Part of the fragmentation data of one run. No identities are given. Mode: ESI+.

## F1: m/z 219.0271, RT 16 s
87.042 14
95.083 12
104.070 100
115.043 14
116.069 26
144.000 23
144.084 20
172.099 34
184.074 13
189.042 12
191.044 12
198.067 24
200.024 13
200.046 26
201.091 14
203.042 14
207.060 11
219.024 71

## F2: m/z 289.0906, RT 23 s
81.033 10
127.039 36
144.101 43
150.967 13
174.993 8
185.042 11
192.014 8
203.051 33
223.013 9
229.089 11
243.105 13
243.987 10
248.973 11
251.061 12
263.063 10
287.117 9
287.197 10
289.091 100

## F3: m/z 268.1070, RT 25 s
85.027 6
97.031 8
115.029 6
123.006 6
136.020 6
136.063 100
145.050 48
151.045 7
163.060 29
174.983 5
182.023 6
221.075 5
228.047 5
237.060 7
247.071 5
250.051 5
253.125 6
268.105 48

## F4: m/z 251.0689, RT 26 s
85.031 18
113.023 8
127.040 9
128.039 11
142.041 8
145.048 13
152.179 10
179.047 18
180.922 11
186.026 15
196.971 10
198.931 9
204.029 9
226.954 11
229.087 8
230.088 7
243.048 8
251.068 100

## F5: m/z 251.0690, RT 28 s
120.013 10
129.052 9
145.049 10
162.969 10
163.062 11
164.049 11
181.040 12
188.082 11
209.079 10
216.028 10
220.049 13
223.009 11
226.054 9
227.966 12
234.940 10
234.967 11
238.025 13
251.070 100

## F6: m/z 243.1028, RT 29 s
131.049 18
142.085 4
155.084 3
159.047 5
173.058 8
177.050 4
186.037 3
187.039 17
189.055 37
201.058 17
208.068 3
211.078 3
224.072 7
229.084 3
230.065 3
241.093 5
241.146 5
243.104 100

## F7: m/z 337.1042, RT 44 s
112.086 12
145.049 9
149.130 15
174.996 11
177.067 8
197.943 9
227.097 9
249.073 8
259.092 8
276.873 8
299.041 9
300.038 10
302.064 10
307.876 9
317.142 9
318.933 11
335.134 23
337.108 100

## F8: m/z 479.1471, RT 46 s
120.080 13
127.042 6
128.046 6
166.091 10
188.970 6
213.072 7
217.051 7
230.039 6
251.020 10
251.067 100
251.970 6
252.072 21
263.100 7
269.082 27
284.101 6
345.246 6
380.006 6
456.019 7

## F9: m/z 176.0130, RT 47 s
124.998 29
126.999 43
131.050 29
152.034 36
158.972 30
176.011 100

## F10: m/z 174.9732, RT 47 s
84.960 13
86.976 8
117.034 8
119.001 9
129.022 11
133.021 13
133.982 14
141.056 8
148.972 11
151.006 9
151.026 7
152.955 13
155.975 9
156.968 20
158.006 10
170.045 13
171.000 13
174.973 100

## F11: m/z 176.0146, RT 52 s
100.990 38
106.994 27
114.971 23
124.956 20
129.018 31
135.946 31
143.024 51
145.034 51
150.011 28
156.976 93
157.006 30
158.053 15
161.027 100
170.967 44
171.050 51

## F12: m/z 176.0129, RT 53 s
103.994 62
105.885 22
114.972 24
126.026 68
128.063 60
129.018 50
130.032 64
134.941 34
139.026 66
147.043 34
152.019 50
158.004 82
176.014 100

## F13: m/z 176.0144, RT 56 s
85.906 58
125.003 100
129.053 35
132.015 44
156.961 60
157.989 42
170.965 53

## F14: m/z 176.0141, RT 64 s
96.995 33
119.083 49
121.103 37
124.982 75
129.015 47
134.986 35
137.024 47
144.980 43
156.966 100
157.994 65
158.974 27
176.016 41

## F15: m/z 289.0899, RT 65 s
85.025 7
87.044 7
173.060 6
175.039 13
185.098 6
227.287 7
229.087 18
231.035 7
238.911 6
243.050 35
243.100 10
251.073 19
264.913 6
266.295 8
280.048 10
284.086 8
287.107 15
289.090 100

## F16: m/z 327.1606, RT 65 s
85.030 10
87.009 9
97.030 15
99.043 8
105.017 13
107.052 7
145.049 15
145.083 13
231.053 9
239.095 8
253.090 10
259.118 8
271.095 17
273.088 9
281.121 10
285.117 17
297.112 10
327.161 100

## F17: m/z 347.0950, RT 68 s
81.033 91
105.034 86
137.057 52
148.989 48
163.992 60
165.054 57
218.046 43
234.077 43
243.178 64
271.017 45
275.078 53
282.101 48
283.110 55
303.106 62
311.069 48
324.058 57
345.233 100
345.283 50

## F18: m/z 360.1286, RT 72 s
105.035 100
110.060 53
110.075 32
167.014 32
174.071 44
177.005 30
193.062 31
200.091 55
207.087 29
215.102 36
219.078 28
297.121 63
304.084 30
317.121 76
339.113 39
342.022 30
342.221 31
343.127 42

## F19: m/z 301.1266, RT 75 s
137.029 6
145.045 10
145.067 7
154.952 7
158.998 6
160.018 6
161.029 6
165.137 7
170.068 10
188.056 6
200.140 6
222.902 5
227.090 9
231.110 8
239.049 8
259.097 7
283.015 6
301.127 100

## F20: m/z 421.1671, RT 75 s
139.044 7
147.038 11
151.076 7
154.072 6
162.017 15
179.042 11
215.048 9
220.091 7
245.055 6
267.001 6
279.060 8
302.946 6
308.094 19
319.008 7
328.103 6
365.078 6
419.162 24
421.170 100

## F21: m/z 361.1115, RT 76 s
86.034 13
142.058 4
151.039 18
152.016 5
154.091 4
212.050 4
219.074 6
221.024 4
228.081 4
237.033 4
278.111 6
279.111 7
304.096 8
317.119 11
318.081 4
344.145 10
359.088 5
361.109 100

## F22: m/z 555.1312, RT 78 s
145.053 4
146.063 6
159.096 4
178.056 5
188.070 36
189.075 4
205.097 21
206.100 5
217.048 3
287.074 9
289.088 14
305.053 3
361.071 4
379.112 4
393.084 8
394.086 4
552.127 5
555.133 100

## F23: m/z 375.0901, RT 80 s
127.041 4
147.045 26
151.041 4
159.034 6
163.042 5
165.097 4
245.066 5
271.045 7
287.117 6
289.054 34
290.060 4
329.123 24
329.383 4
331.087 4
337.051 4
373.111 100
373.183 17
375.093 55

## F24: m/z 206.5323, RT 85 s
105.031 32
109.102 12
132.047 21
132.982 13
158.061 12
160.040 18
160.116 12
163.090 17
174.990 11
177.058 16
178.012 14
178.051 100
179.021 11
182.037 14
185.930 14
188.028 14
193.019 11
195.021 14

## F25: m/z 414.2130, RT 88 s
121.068 20
130.086 13
136.062 72
137.063 13
145.028 13
145.050 11
152.111 20
174.077 14
177.053 17
205.122 10
255.123 12
332.079 9
396.152 11
396.208 11
412.095 35
412.146 56
412.201 11
414.211 100

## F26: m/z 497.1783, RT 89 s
99.044 8
109.029 10
136.038 8
147.045 9
160.080 14
177.059 7
181.068 7
186.058 22
204.065 17
219.017 10
234.994 6
245.119 9
249.124 26
250.121 8
301.081 7
314.062 7
453.182 9
497.177 100

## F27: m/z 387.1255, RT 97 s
105.035 3
106.036 4
137.062 3
144.098 5
145.028 17
145.052 3
145.104 3
146.033 5
147.042 2
177.055 100
178.060 6
182.090 2
189.069 2
198.080 3
343.138 14
344.141 5
385.155 6
387.126 50

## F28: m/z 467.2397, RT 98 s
85.031 4
145.047 6
145.097 3
159.068 3
160.075 18
161.080 3
163.040 4
178.088 3
179.091 5
205.135 6
229.092 5
242.124 3
317.092 3
325.094 3
465.125 4
465.173 3
465.231 3
467.238 100

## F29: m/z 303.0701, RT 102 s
113.064 7
137.029 7
140.976 8
158.969 6
205.052 7
217.038 6
230.069 6
238.073 7
243.098 7
259.095 41
260.098 12
266.091 7
272.085 10
282.982 12
285.056 22
287.999 12
290.052 8
303.069 100

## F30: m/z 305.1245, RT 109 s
81.034 9
85.026 5
87.005 11
99.030 6
105.022 7
109.029 10
125.100 4
127.039 100
145.050 5
177.057 9
207.071 6
229.043 5
231.049 37
232.060 9
259.095 17
262.086 4
274.090 7
299.025 5

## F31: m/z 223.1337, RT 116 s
79.056 12
97.064 11
109.091 11
113.024 22
121.101 26
131.085 13
145.102 13
149.059 57
151.075 11
159.115 30
161.139 15
167.070 70
168.075 10
177.009 13
177.132 17
187.111 31
205.123 100
223.136 54

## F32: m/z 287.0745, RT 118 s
91.051 5
116.061 4
133.025 4
136.060 4
147.045 5
152.032 3
159.045 4
163.124 7
165.011 3
186.832 4
189.057 5
213.081 4
229.085 13
255.095 4
260.966 6
267.956 4
269.086 4
287.075 100

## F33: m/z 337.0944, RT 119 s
85.028 32
119.085 38
140.988 37
153.036 37
175.037 100
185.041 39
214.061 45
235.002 34
244.993 38
248.060 36
262.075 36
279.060 34
290.135 32
293.074 33
298.079 49
299.124 36
304.295 32
315.097 56

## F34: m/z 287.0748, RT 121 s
83.047 5
97.031 4
147.039 5
151.030 6
159.120 4
173.134 4
192.142 7
201.088 6
223.047 4
229.088 6
231.977 5
242.057 5
258.269 6
266.069 10
274.066 5
276.083 4
281.083 4
287.074 100

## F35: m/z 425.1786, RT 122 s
102.057 7
127.038 15
132.083 10
145.051 9
167.072 7
173.016 7
177.050 10
189.126 11
205.025 14
246.123 9
247.047 10
274.108 7
290.049 7
295.061 8
318.184 9
422.688 8
423.087 31
425.179 100

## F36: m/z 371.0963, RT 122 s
131.046 16
145.029 15
154.026 12
177.053 17
209.032 18
230.037 15
254.040 15
265.093 12
271.045 30
281.052 27
290.058 22
327.159 27
329.093 13
332.066 90
343.102 13
349.062 12
350.076 25
371.094 100

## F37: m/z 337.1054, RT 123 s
109.099 10
127.106 9
147.040 10
149.063 11
162.032 10
163.022 10
169.105 11
195.070 10
208.032 9
220.070 14
229.089 20
238.073 14
281.085 10
303.043 11
311.080 12
314.058 11
326.078 12
337.105 100

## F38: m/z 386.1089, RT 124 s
85.030 18
120.044 72
121.048 21
132.067 12
138.056 100
142.075 11
145.055 19
146.060 23
159.001 16
165.093 16
185.039 13
207.065 14
207.135 15
223.132 15
228.066 15
231.048 13
259.097 11
345.237 21

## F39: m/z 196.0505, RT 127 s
134.019 12
137.098 11
139.071 11
150.090 13
152.039 17
154.074 11
156.964 12
161.032 34
170.043 100
172.128 10
173.028 14
174.980 25
177.012 11
177.086 10
179.048 34
192.978 11
193.060 37
196.051 17

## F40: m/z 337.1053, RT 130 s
158.996 11
161.136 13
177.013 25
177.057 44
186.058 14
191.146 11
200.990 13
201.053 11
233.072 18
263.095 11
272.069 11
273.029 16
275.135 24
295.112 13
303.027 15
305.089 16
316.074 13
337.105 100

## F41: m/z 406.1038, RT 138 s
85.031 21
129.053 9
145.050 11
153.019 7
171.023 6
177.051 8
179.037 5
237.029 7
261.055 11
303.091 20
333.070 19
334.086 11
341.027 7
354.076 6
359.045 16
377.054 12
395.066 23
406.105 100

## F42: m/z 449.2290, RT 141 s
97.033 4
119.084 6
123.077 4
127.040 7
149.097 3
160.079 16
165.092 24
183.103 6
214.119 5
225.148 4
227.097 3
242.116 7
259.095 6
274.129 3
308.084 4
369.089 4
447.134 4
449.234 100

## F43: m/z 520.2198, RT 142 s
85.029 9
97.028 10
119.071 11
121.029 14
121.067 11
147.048 9
151.038 15
152.109 16
175.039 24
198.097 8
201.014 9
207.067 100
208.067 15
245.107 25
249.120 10
253.184 10
369.120 22
520.225 82

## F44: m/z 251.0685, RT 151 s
79.057 38
89.056 59
107.086 43
115.055 38
127.039 41
130.020 39
131.087 39
138.093 41
147.071 38
158.996 45
161.042 39
166.086 41
181.113 64
216.986 48
219.025 38
240.082 42
242.073 48
251.065 100

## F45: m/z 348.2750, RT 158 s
85.030 13
108.074 15
147.048 19
185.070 15
219.016 17
229.086 14
273.078 33
285.003 14
290.113 15
317.056 13
322.068 18
323.258 14
325.974 17
328.078 32
329.113 15
331.097 24
346.265 15
348.275 100

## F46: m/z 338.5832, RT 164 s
151.070 13
177.004 15
191.018 17
194.062 20
203.179 21
210.169 14
215.107 15
219.030 13
221.121 13
271.058 100
272.059 17
301.105 22
307.114 29
318.066 15
318.798 13
319.157 14
327.076 13
337.060 26

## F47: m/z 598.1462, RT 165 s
85.028 5
127.040 4
177.050 4
207.066 10
271.062 100
272.065 31
293.034 4
303.086 12
327.019 6
337.104 11
338.109 7
345.033 17
345.238 5
363.044 17
364.042 7
433.118 16
579.176 12
598.146 13

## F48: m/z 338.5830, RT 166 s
83.074 24
144.053 27
151.104 21
163.145 22
167.076 31
176.063 25
177.005 45
186.096 20
187.066 29
207.013 22
229.096 23
257.066 37
271.059 100
294.110 26
303.110 23
310.106 22
317.851 22
332.956 23

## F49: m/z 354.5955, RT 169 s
153.019 38
177.052 29
203.029 23
230.970 17
252.054 15
255.045 16
257.044 17
261.052 25
273.053 14
291.048 14
301.076 15
303.089 62
304.092 20
317.028 17
325.078 100
334.087 58
343.090 76
344.084 20

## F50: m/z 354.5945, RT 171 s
110.976 19
153.017 34
163.145 15
174.993 16
177.056 32
201.011 33
209.068 16
221.020 18
227.048 15
237.029 26
301.067 36
303.089 50
325.079 83
333.065 18
334.085 95
343.088 100
346.101 23
353.081 15

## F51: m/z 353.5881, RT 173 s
85.026 8
153.019 11
157.029 8
177.055 15
179.024 12
219.034 8
249.087 10
258.056 12
261.064 12
281.761 10
286.046 22
301.071 100
302.069 20
303.085 9
324.077 8
331.064 12
333.071 32
334.083 10

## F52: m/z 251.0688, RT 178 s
136.111 100
139.026 42
141.071 35
147.117 33
149.000 32
151.076 44
158.997 41
163.112 45
170.078 38
177.007 45
177.041 48
181.113 38
191.020 32
197.052 53
207.052 32
230.101 39
234.948 38
235.935 39

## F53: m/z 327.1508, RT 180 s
98.974 35
121.065 59
121.099 28
133.990 25
149.060 100
149.133 36
167.073 60
205.123 60
221.018 28
223.133 43
229.042 26
239.074 30
255.067 40
271.092 45
272.094 34
280.947 30
297.112 65
325.129 31

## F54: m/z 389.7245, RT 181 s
105.034 6
158.100 6
159.089 9
237.030 6
256.135 5
285.078 5
285.114 9
298.171 7
340.207 12
349.153 6
351.176 6
354.202 9
354.253 6
367.092 8
375.724 14
377.085 6
387.201 8
389.724 100

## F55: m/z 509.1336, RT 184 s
105.016 11
119.048 8
165.093 13
175.039 21
177.055 19
207.040 11
207.065 46
251.071 11
267.099 8
281.081 22
299.102 10
359.049 9
378.064 9
395.066 18
494.180 37
495.171 10
503.086 9
509.128 100

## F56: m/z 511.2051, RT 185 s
177.055 5
191.081 9
207.065 9
216.077 4
251.070 6
271.110 3
281.079 10
299.085 3
305.160 3
307.129 9
389.165 4
415.151 4
451.167 9
494.178 100
495.179 30
496.191 4
509.136 13
511.199 6

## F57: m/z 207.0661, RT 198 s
84.964 8
125.985 11
143.999 22
147.047 37
148.047 7
157.041 7
175.039 46
184.934 9
184.969 23
194.049 7
196.035 11
197.016 9
207.067 100

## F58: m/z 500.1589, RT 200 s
111.080 24
133.032 8
149.091 10
173.086 15
175.037 9
177.058 18
181.045 9
206.063 100
207.061 8
234.075 10
235.170 15
252.070 29
259.105 13
297.067 10
305.085 8
396.069 11
396.109 44
500.162 63

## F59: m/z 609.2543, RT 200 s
137.134 2
145.021 2
147.043 8
153.023 3
175.039 16
177.049 5
179.140 2
207.065 100
208.072 7
219.018 2
301.071 13
302.079 2
303.086 9
307.263 3
349.141 3
351.102 3
369.120 16
607.158 2

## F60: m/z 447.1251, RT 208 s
81.038 10
83.050 9
153.020 13
169.086 9
195.036 16
271.143 11
302.674 11
303.062 15
303.084 12
314.141 18
315.147 22
350.164 11
377.056 13
395.069 16
395.108 9
409.089 10
429.254 10
447.125 100

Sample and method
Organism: Citrus sinensis
Acquired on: maXis 4G
Preparation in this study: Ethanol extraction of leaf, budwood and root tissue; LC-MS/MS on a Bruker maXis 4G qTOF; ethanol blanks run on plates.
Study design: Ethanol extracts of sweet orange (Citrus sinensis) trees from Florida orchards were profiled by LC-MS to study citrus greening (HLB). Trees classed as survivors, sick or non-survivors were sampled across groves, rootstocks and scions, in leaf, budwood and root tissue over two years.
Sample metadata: genotype: rootstock Sour Orange; setting: orchard grove; disease rating: 4; extract: ethanol; health: Sick; material: Leaf; strain: Parson Brown scion
Title: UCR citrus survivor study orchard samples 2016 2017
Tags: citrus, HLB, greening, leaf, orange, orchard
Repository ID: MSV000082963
